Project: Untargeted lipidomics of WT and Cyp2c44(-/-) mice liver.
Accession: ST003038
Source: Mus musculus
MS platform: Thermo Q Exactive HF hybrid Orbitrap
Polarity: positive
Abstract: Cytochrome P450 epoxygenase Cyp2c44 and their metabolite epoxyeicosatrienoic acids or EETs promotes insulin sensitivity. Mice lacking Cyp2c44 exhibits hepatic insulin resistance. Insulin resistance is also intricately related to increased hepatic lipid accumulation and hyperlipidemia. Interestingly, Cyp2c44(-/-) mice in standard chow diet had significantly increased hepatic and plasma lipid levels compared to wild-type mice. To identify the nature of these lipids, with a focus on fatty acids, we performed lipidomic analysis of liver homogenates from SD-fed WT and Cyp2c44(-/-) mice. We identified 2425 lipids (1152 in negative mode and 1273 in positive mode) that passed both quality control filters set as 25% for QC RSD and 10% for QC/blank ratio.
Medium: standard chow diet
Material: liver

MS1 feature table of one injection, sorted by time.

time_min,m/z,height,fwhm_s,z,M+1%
4.04,360.310,4.9e6,8,1,21
4.04,285.221,2.7e6,8,1,21
4.04,685.393,2.0e6,5,1,37
4.04,364.321,1.7e6,6,1,23
4.04,344.279,1.7e6,9,1,23
4.04,261.228,1.6e6,52,-,-
4.04,388.251,1.5e6,6,-,-
4.04,405.278,1.4e6,5,1,44
4.04,669.419,1.2e6,5,1,45
4.04,384.394,1.2e6,15,1,22
4.04,301.141,9.2e5,4,-,-
4.04,205.086,9.2e5,5,-,-
4.06,378.248,1.5e6,6,-,-
4.06,361.222,1.1e6,6,-,-
4.08,641.367,2.3e6,5,-,-
4.08,625.393,1.6e6,5,-,-
4.09,472.342,3.9e6,6,1,31
4.09,385.273,3.6e6,6,1,25
4.09,314.305,3.4e6,8,1,28
4.09,548.273,2.6e6,7,1,31
4.09,1576.860,9.5e5,4,1,88
4.11,597.340,2.5e6,5,1,32
4.11,203.223,2.4e6,55,-,-
4.11,374.290,2.1e6,13,1,21
4.11,354.300,1.9e6,6,1,22
4.11,581.365,1.7e6,6,1,31
4.11,1019.609,1.0e6,4,1,55
4.13,1069.624,5.4e6,5,1,64
4.15,566.321,6.7e6,7,1,31
4.15,295.227,5.6e6,7,1,21
4.15,1093.624,2.5e6,5,1,65
4.15,582.295,2.4e6,5,1,30
4.15,553.313,2.0e6,5,-,-
4.15,554.321,1.4e6,5,-,-
4.15,537.339,1.3e6,5,1,34
4.15,544.103,1.0e6,5,-,-
4.15,277.216,1.0e6,8,-,-
4.17,1111.671,7.8e6,4,1,61
4.17,1087.671,5.1e6,8,1,66
4.18,488.357,8.1e6,5,1,29
4.18,590.321,7.5e6,6,1,31
4.18,1135.671,3.3e6,6,1,64
4.18,606.295,2.2e6,6,1,26
4.18,493.312,2.0e6,5,-,-
4.18,509.287,1.9e6,5,1,37
4.18,584.370,1.3e6,6,1,32
4.20,337.273,4.2e6,12,1,21
4.20,325.237,1.6e6,11,1,18
4.20,414.321,1.5e6,23,1,20
4.20,301.216,1.2e6,6,-,-
4.22,444.331,4.9e6,6,1,29
4.22,1063.672,2.2e6,4,-,-
4.22,449.287,1.2e6,5,-,-
4.24,452.276,3.9e6,6,1,24
4.24,400.305,2.2e6,6,1,25
4.24,520.550,1.4e6,7,-,-
4.24,517.392,1.2e6,6,-,-
4.25,558.295,3.4e6,6,1,36
4.25,862.558,1.3e6,4,1,52
4.27,1045.625,8.0e6,5,1,61
4.27,1021.626,4.3e6,5,1,53
4.29,1027.579,4.4e6,5,1,51
4.29,1051.579,4.3e6,5,1,59
4.29,442.352,2.7e6,12,1,33
4.29,384.347,1.8e6,7,1,27
4.29,361.273,1.3e6,7,-,-
4.31,448.341,7.2e6,7,1,30
4.31,548.273,1.6e6,7,1,32
4.31,1003.579,1.1e6,5,1,52
4.33,273.206,9.2e5,4,-,-
4.34,414.336,5.3e6,5,1,30
4.34,458.384,1.6e6,10,1,34
4.38,566.321,3.7e6,6,1,35
4.40,424.342,7.4e6,5,1,29
4.42,367.284,1.4e6,21,1,25
4.42,551.431,1.3e6,5,1,35
4.44,340.321,5.5e6,11,1,23
4.44,321.279,1.2e6,7,-,-
4.44,554.287,1.1e6,4,-,-
4.44,595.458,1.0e6,7,1,42
4.46,332.331,5.6e6,7,1,26
4.49,342.264,1.3e6,8,-,-
4.49,496.340,9.8e5,7,-,-
4.51,281.248,9.7e5,10,-,-
4.53,542.321,9.3e6,7,1,29
4.53,1039.673,7.7e6,4,1,61
4.53,1021.626,3.8e6,4,1,56
4.53,558.295,3.1e6,4,1,27
4.53,523.289,9.3e5,4,-,-
4.53,517.414,9.0e5,4,-,-
4.55,390.336,8.5e6,6,1,31
4.57,369.300,3.8e6,7,1,22
4.57,386.326,1.9e6,12,1,22
4.57,412.341,1.6e6,11,1,30
4.57,508.339,1.4e6,7,-,-
4.57,411.347,1.2e6,7,-,-
4.57,353.305,9.8e5,13,-,-
4.57,351.289,9.2e5,8,-,-
4.58,570.356,8.2e6,6,1,33
4.58,282.279,8.0e6,11,1,19
4.60,498.355,1.5e6,5,-,-
4.60,372.229,1.2e6,4,-,-
4.64,503.431,2.1e6,6,1,28
4.64,436.253,1.8e6,8,1,27
4.64,506.253,1.2e6,4,-,-
4.64,530.287,9.4e5,4,-,-
4.66,362.269,3.6e6,6,1,24
4.66,604.361,1.9e6,9,1,39
4.66,456.368,1.1e6,42,1,32
4.66,500.274,9.2e5,6,-,-
4.67,314.269,1.4e6,13,-,-
4.70,420.259,2.2e6,10,1,20
4.70,425.215,1.5e6,6,-,-
4.70,547.457,1.5e6,8,1,33
4.71,528.308,4.7e6,6,1,30
4.71,568.338,1.7e6,7,-,-
4.71,416.352,1.3e6,5,-,-
4.71,440.277,1.1e6,6,1,31
4.71,462.358,9.3e5,4,-,-
4.73,301.216,2.5e6,7,1,23
4.73,395.316,1.1e6,19,-,-
4.77,634.454,1.0e6,7,1,38
4.79,570.356,7.8e6,6,1,34
4.79,618.378,1.2e6,8,1,37
4.81,297.279,2.5e6,8,1,21
4.81,383.363,2.0e6,8,1,22
4.81,314.306,1.4e6,8,-,-
4.81,470.384,1.4e6,51,1,32
4.81,342.264,1.2e6,5,-,-
4.81,590.427,1.1e6,7,1,40
4.83,508.339,5.5e6,9,1,31
4.85,438.358,4.4e6,5,1,27
4.85,426.357,1.9e6,8,1,28
4.85,546.399,1.1e6,8,1,41
4.87,504.308,6.6e6,6,1,28
4.87,330.337,3.0e6,6,1,19
4.87,596.371,1.7e6,6,-,-
4.87,326.378,1.4e6,5,-,-
4.90,299.258,2.1e6,14,1,19
4.90,367.321,1.6e6,8,1,21
4.90,508.304,1.5e6,6,-,-
4.90,383.316,1.3e6,7,-,-
4.90,502.373,1.2e6,9,1,30
4.92,284.331,4.5e6,4,1,22
4.92,528.308,3.1e6,4,1,30
4.92,317.248,2.6e6,6,1,21
4.92,440.373,2.5e6,7,1,32
4.92,306.264,2.3e6,4,-,-
4.92,289.237,2.2e6,4,-,-
4.92,419.313,1.8e6,12,1,25
4.92,423.347,9.4e5,8,-,-
4.94,414.358,9.2e6,11,1,27
4.94,397.331,4.1e6,12,1,25
4.94,229.195,1.5e6,6,-,-
4.94,467.432,1.3e6,6,-,-
4.94,458.347,9.8e5,28,1,34
4.96,466.292,1.1e6,7,1,36
4.98,309.279,6.8e6,10,1,23
4.98,518.320,6.3e6,6,1,28
4.98,991.673,5.7e6,4,-,-
4.98,351.326,3.8e6,6,1,23
4.98,570.355,3.6e6,4,1,30
4.98,534.294,1.9e6,6,-,-
4.98,369.336,1.8e6,6,-,-
4.98,333.315,9.6e5,6,-,-
4.98,381.300,9.0e5,38,-,-
5.00,392.352,3.0e6,6,1,29
5.00,592.378,2.3e6,4,-,-
5.00,390.267,1.4e6,4,-,-
5.00,407.293,1.2e6,4,-,-
5.00,592.325,1.1e6,8,1,33
5.00,317.211,1.0e6,4,-,-
5.02,372.311,2.5e6,10,1,24
5.02,506.359,2.1e6,5,1,37
5.02,430.352,1.3e6,20,1,27
5.02,293.248,1.2e6,12,-,-
5.03,302.305,8.2e6,10,1,20
5.03,740.435,1.7e6,9,1,35
5.03,754.451,1.3e6,8,1,40
5.03,652.383,1.3e6,9,1,35
5.05,444.368,1.4e6,13,1,27
5.05,596.372,1.2e6,4,-,-
5.07,504.308,4.0e6,5,1,27
5.09,309.243,8.2e6,4,1,22
5.11,528.308,1.7e6,5,-,-
5.11,666.399,1.2e6,8,1,32
5.11,394.278,9.7e5,5,-,-
5.12,303.232,9.6e6,5,1,22
5.12,256.227,4.7e6,5,-,-
5.12,408.324,3.9e6,5,1,28
5.12,202.216,2.8e6,74,-,-
5.12,314.269,2.3e6,4,-,-
5.12,367.321,1.8e6,8,1,21
5.14,384.347,8.2e6,7,1,25
5.14,572.371,5.9e6,5,1,33
5.14,313.274,1.6e6,7,-,-
5.14,698.389,1.2e6,8,1,33
5.14,331.226,1.1e6,4,-,-
5.16,317.247,2.0e6,6,-,-
5.16,333.276,1.8e6,4,-,-
